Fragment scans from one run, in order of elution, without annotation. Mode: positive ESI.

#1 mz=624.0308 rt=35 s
LOW, <15%: 624.031,558.015,540.004,477.988,475.990,455.985,393.969
HIGH, >50%: 622.029

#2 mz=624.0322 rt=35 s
LOW, <15%: 624.032,558.014,540.004,477.987,475.992,455.986,393.969
HIGH, >50%: 622.029

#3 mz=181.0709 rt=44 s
LOW, <15%: 175.031,168.921,142.962,138.065,136.076,119.048,118.989,118.967,108.967,105.066,103.058,98.991,95.972
MID, 15-50%: 181.069,123.896,100.930
HIGH, >50%: 124.049,97.967

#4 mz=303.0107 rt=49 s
LOW, <15%: 224.054,219.040,206.029,205.033,204.033,187.092,170.066,169.062,159.078,146.056,107.061,102.091
MID, 15-50%: 223.055,222.061,108.067
HIGH, >50%: 221.057,186.089,185.081

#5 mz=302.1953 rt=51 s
LOW, <15%: 222.061,206.029,187.093,184.071,170.070,169.061,159.077,145.061,130.014,129.104,107.060,102.090
MID, 15-50%: 223.055,204.031,185.081,108.067
HIGH, >50%: 221.058,186.089

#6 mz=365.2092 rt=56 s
MID, 15-50%: 333.175,299.164,245.112,238.124,228.136,209.093,185.164,169.096,158.098,141.099,137.070,130.086
HIGH, >50%: 284.122,262.138,185.092,157.097,147.113,129.100

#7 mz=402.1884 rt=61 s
MID, 15-50%: 397.967,393.974,375.969,353.958,329.962,316.982,308.889,269.941,247.930,229.924,183.081,155.082,136.059,133.968,129.102,116.959,114.963
HIGH, >50%: 115.960

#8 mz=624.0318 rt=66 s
LOW, <15%: 624.031,558.014,540.005,477.988,475.992,455.986,393.968
HIGH, >50%: 622.029

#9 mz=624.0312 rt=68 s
LOW, <15%: 624.032,558.015,540.005,477.987,475.992,455.985,415.970,413.975,393.969
HIGH, >50%: 622.029

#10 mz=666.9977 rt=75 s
LOW, <15%: 626.140,624.029,623.030,622.163,621.536,558.026,498.161,477.990,460.297,434.431,415.976,303.792,278.059,159.989,152.057,83.084
MID, 15-50%: 540.002
HIGH, >50%: 622.027

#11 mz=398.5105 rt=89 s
LOW, <15%: 395.966,393.969,382.845,373.959,290.927,271.934,250.908,229.922,152.054,136.079,135.000,133.970,129.105,118.985,114.962,113.967
MID, 15-50%: 245.937
HIGH, >50%: 115.960

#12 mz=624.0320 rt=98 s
LOW, <15%: 624.030,558.014,540.004,477.988,475.992,455.986,393.970
HIGH, >50%: 622.029

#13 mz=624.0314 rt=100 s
LOW, <15%: 558.014,540.004,477.987,475.992,455.985,393.968
HIGH, >50%: 622.029

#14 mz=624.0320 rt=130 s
LOW, <15%: 558.015,540.005,477.988,475.991,455.985,415.970,393.969
HIGH, >50%: 622.029

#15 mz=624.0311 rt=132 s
LOW, <15%: 624.033,558.014,540.004,477.988,475.992,455.986,413.975,393.970
HIGH, >50%: 622.029

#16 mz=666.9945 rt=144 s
LOW, <15%: 625.293,622.111,569.533,555.124,540.991,485.373,477.986,477.262,399.746,316.160,287.100,283.173,196.071,193.068,141.104,136.065
MID, 15-50%: 623.035
HIGH, >50%: 622.026

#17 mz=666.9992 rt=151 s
LOW, <15%: 624.400,624.028,578.720,539.956,465.991,456.212,456.051,413.979,393.978,373.957,338.134,238.925,136.061,129.104,105.078
MID, 15-50%: 623.034,540.001
HIGH, >50%: 622.027

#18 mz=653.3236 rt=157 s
LOW, <15%: 637.329,635.307,428.197,375.208,360.188,360.154,343.161,336.193,259.138,240.137,187.149,159.101,158.090,136.061,120.081
MID, 15-50%: 259.107,175.116
HIGH, >50%: 653.322

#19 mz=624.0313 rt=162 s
LOW, <15%: 558.015,540.005,477.988,475.992,455.987,393.970
HIGH, >50%: 622.029

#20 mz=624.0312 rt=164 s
LOW, <15%: 624.031,558.014,540.004,477.988,475.991,455.985,393.968
HIGH, >50%: 622.029

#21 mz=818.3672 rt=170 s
LOW, <15%: 666.070,625.224,571.261,554.178,550.283,526.271,520.504,506.452,228.100,168.105,101.889
MID, 15-50%: 630.603,622.030,321.149,204.083,158.089,136.072
HIGH, >50%: 818.364

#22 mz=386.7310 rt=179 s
MID, 15-50%: 331.237,308.158,296.155,240.097,197.126,195.072,147.074,130.070,115.960,102.053
HIGH, >50%: 260.196,256.161,185.127,157.132,147.113,130.086,129.102,129.064

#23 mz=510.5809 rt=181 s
MID, 15-50%: 489.284,488.283,465.255,417.243,379.178,365.190,337.156,235.116,209.102,201.086,175.117,175.091,173.093,152.055,130.097,129.101,110.070
HIGH, >50%: 136.075

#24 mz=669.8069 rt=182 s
LOW, <15%: 621.301,600.225,540.000,377.166,366.175,330.069,312.044,268.126,237.143,206.101
MID, 15-50%: 624.026,623.025,620.290,251.119,212.103,136.061,129.101
HIGH, >50%: 622.026

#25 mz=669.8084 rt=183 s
LOW, <15%: 631.387,623.027,621.794,436.709,386.223,330.056,271.122,254.110,231.121,226.153,185.091,175.121,136.075,120.106
MID, 15-50%: 251.121,152.055,129.102
HIGH, >50%: 622.027

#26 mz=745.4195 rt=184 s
LOW, <15%: 727.410,664.021,618.363,617.358,602.013,599.350,470.305,382.207,254.169,248.122,225.125,148.057,136.063,130.048,110.070
MID, 15-50%: 399.233,253.163
HIGH, >50%: 745.415

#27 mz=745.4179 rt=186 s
LOW, <15%: 743.383,619.363,571.347,568.286,371.242,340.199,217.095,115.088
MID, 15-50%: 727.412,617.347,583.320,565.442,532.619,481.279,399.230,382.215,253.164
HIGH, >50%: 745.420

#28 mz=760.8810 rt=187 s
MID, 15-50%: 739.959,695.975,612.337,541.291,444.249,431.178,408.227,360.137,259.091,258.142,241.078,213.086,141.102,110.071
HIGH, >50%: 413.166,342.128,240.133,169.096

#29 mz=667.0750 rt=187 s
LOW, <15%: 623.030,602.012,508.250,444.202,440.206,230.151,215.139,171.113,136.065,130.049
MID, 15-50%: 201.122,187.143,173.128,155.081,152.054,110.070
HIGH, >50%: 622.027,129.101

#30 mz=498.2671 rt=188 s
LOW, <15%: 203.100,172.114,112.085
MID, 15-50%: 240.133,221.116,215.135,213.120,213.090,173.129,171.111,158.090,152.057,136.074,129.101,120.079,110.068,101.071
HIGH, >50%: 187.143

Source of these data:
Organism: Homo sapiens
Instrument: maXis
Sample: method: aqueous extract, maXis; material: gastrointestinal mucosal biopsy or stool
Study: Human dataset
Keywords: Human, Gastrointestinal tract
